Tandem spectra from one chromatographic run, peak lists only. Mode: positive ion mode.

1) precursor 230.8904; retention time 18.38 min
(156.8889, 53);
(180.9753, 212);
(186.9021, 112);
(198.9388, 900);
(198.9933, 129);
(199.0207, 184);
(199.2036, 42);
(212.9515, 60);
(213.0024, 48);
(230.8906, 1000)

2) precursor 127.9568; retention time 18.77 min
(51.9013, 128);
(55.9428, 469);
(71.9269, 654);
(71.9480, 252);
(74.9336, 245);
(81.9467, 335);
(84.9616, 405);
(84.9753, 64);
(99.9348, 711);
(100.9323, 1000);
(104.9358, 249);
(109.0205, 647);
(127.9536, 511)

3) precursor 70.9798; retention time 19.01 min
(70.8466, 27);
(70.9805, 557);
(71.0112, 80);
(71.0205, 38);
(71.0493, 1000);
(71.0803, 14);
(71.1594, 16);
(71.2321, 16);
(71.3294, 18);
(71.3706, 12)

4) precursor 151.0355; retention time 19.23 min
(56.9417, 83);
(56.9602, 56);
(60.9859, 301);
(73.0049, 159);
(74.9887, 121);
(75.0008, 258);
(82.9441, 95);
(84.9597, 149);
(86.9530, 152);
(88.9117, 93);
(88.9622, 247);
(88.9984, 340);
(92.9994, 207);
(95.0063, 54);
(103.0136, 1000);
(104.9276, 142);
(104.9906, 73);
(114.9675, 112);
(118.9196, 239);
(119.0069, 80);
(122.9474, 72);
(132.9028, 354);
(133.0222, 212)

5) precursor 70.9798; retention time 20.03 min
(56.9634, 333);
(70.9805, 1000)

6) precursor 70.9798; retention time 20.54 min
(70.9808, 203);
(71.0489, 1000);
(71.0917, 17)

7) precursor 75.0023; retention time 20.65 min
(56.9627, 8);
(75.0020, 1000)

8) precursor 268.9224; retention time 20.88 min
(136.9182, 77);
(160.8974, 132);
(160.9190, 98);
(162.8338, 243);
(170.9351, 364);
(174.9471, 180);
(179.8771, 155);
(190.9382, 79);
(194.9109, 318);
(200.9377, 109);
(201.2249, 53);
(204.9035, 315);
(206.8296, 46);
(212.9337, 170);
(215.0720, 62);
(218.9371, 489);
(222.8839, 267);
(222.9146, 512);
(227.8788, 362);
(232.8970, 190);
(232.9495, 257);
(236.9343, 64);
(250.8623, 428);
(250.9105, 1000);
(251.1559, 56);
(251.9102, 44)

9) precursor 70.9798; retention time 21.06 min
(56.9651, 97);
(70.9800, 1000)

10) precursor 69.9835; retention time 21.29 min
(55.0199, 1000);
(69.9824, 594)

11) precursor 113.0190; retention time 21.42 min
(62.0286, 82);
(68.9815, 293);
(75.0010, 79);
(76.9270, 76);
(84.9602, 675);
(94.9370, 189);
(95.0085, 1000);
(96.9451, 120);
(98.9727, 51);
(113.0196, 861)

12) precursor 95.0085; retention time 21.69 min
(58.9520, 30);
(64.9655, 50);
(75.0004, 104);
(76.9273, 88);
(76.9635, 101);
(76.9968, 81);
(77.0730, 7);
(84.9578, 49);
(92.9899, 92);
(93.0216, 5);
(95.0084, 1000)

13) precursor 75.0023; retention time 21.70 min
(56.9426, 67);
(59.8519, 23);
(60.4674, 227);
(60.4963, 18);
(65.9789, 196);
(66.0060, 10);
(66.1095, 22);
(75.0020, 1000)

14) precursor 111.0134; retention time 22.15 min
(74.9314, 100);
(84.9607, 76);
(92.9404, 173);
(92.9500, 185);
(93.0121, 1000);
(111.0123, 876)

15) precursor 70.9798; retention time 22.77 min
(56.9645, 240);
(70.9809, 1000)

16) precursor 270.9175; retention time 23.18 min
(61.9155, 11);
(114.9144, 98);
(162.2075, 29);
(206.8988, 49);
(230.9937, 67);
(234.8845, 143);
(238.8908, 19);
(247.9330, 208);
(251.8882, 16);
(252.9113, 134);
(252.9463, 140);
(261.9090, 242);
(261.9426, 19);
(270.9180, 1000)

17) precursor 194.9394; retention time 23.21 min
(84.9604, 1000);
(122.9666, 95);
(136.0474, 102);
(138.9635, 142);
(147.0161, 41);
(150.9654, 180);
(156.9533, 94);
(174.9756, 49);
(176.9081, 57);
(176.9418, 50);
(176.9697, 195);
(176.9922, 175);
(177.0148, 116)

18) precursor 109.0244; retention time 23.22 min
(62.9812, 46);
(76.9258, 67);
(76.9967, 39);
(79.0141, 630);
(80.9919, 55);
(84.9603, 124);
(90.9056, 58);
(90.9572, 130);
(90.9792, 115);
(109.0252, 1000)

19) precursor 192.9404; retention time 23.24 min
(87.0409, 62);
(121.0054, 7);
(127.9104, 10);
(128.9673, 9);
(146.9370, 153);
(146.9776, 60);
(164.9908, 16);
(174.9493, 62);
(174.9728, 31);
(174.9888, 66);
(175.0392, 20);
(192.9406, 1000)

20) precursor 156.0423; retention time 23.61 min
(57.0125, 42);
(84.9585, 459);
(95.0071, 249);
(96.9360, 164);
(98.9759, 421);
(103.9745, 825);
(104.0020, 70);
(104.0206, 55);
(106.9520, 63);
(110.1026, 313);
(112.0534, 1000);
(112.0882, 68);
(116.9272, 126);
(119.9520, 274);
(120.9519, 96);
(128.9600, 500);
(138.0075, 373);
(146.1566, 96);
(156.0421, 982)

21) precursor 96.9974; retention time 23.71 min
(60.9865, 173);
(68.9821, 1000);
(78.9837, 147);
(88.9522, 85)

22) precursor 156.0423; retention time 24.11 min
(56.9654, 545);
(78.9797, 54);
(84.9593, 340);
(95.0038, 72);
(107.0481, 462);
(107.9973, 213);
(112.0497, 790);
(112.1316, 87);
(116.9274, 264);
(118.9196, 146);
(118.9648, 376);
(120.0149, 87);
(133.9558, 688);
(138.9484, 242);
(156.0439, 1000)

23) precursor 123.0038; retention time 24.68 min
(74.9993, 203);
(86.9559, 99);
(86.9898, 31);
(90.9558, 108);
(94.9568, 153);
(95.0065, 615);
(104.9974, 192);
(123.0020, 1000)

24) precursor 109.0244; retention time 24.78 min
(79.0116, 50);
(80.9400, 43);
(80.9924, 198);
(81.0317, 76);
(90.9521, 47);
(90.9797, 116);
(90.9931, 70);
(91.0248, 10);
(92.9452, 70);
(92.9921, 22);
(94.9540, 25);
(95.0106, 10);
(99.9516, 51);
(99.9742, 55);
(107.0119, 41);
(109.0246, 1000)

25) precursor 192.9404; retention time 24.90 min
(84.9598, 101);
(86.1017, 11);
(122.9821, 18);
(133.1141, 34);
(144.9919, 49);
(145.0078, 68);
(146.9317, 74);
(146.9747, 46);
(147.9355, 70);
(158.9536, 100);
(160.9620, 55);
(174.9396, 112);
(174.9787, 209);
(174.9897, 156);
(175.0463, 20);
(183.9286, 93);
(192.9385, 1000)

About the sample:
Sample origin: Mus musculus
MS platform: 6545 Q-TOF LC/MS
Study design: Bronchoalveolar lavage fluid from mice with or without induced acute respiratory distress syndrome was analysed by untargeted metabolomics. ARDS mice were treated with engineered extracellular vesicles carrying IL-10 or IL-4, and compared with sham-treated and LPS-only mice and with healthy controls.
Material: bronchoalveolar lavage fluid
Health: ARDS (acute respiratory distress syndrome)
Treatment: IL-10 engineered extracellular vesicles
Latitude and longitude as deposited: 40.00 N, 83.02 W
Extract: chloroform-methanol-water (1:3:1)
Dataset: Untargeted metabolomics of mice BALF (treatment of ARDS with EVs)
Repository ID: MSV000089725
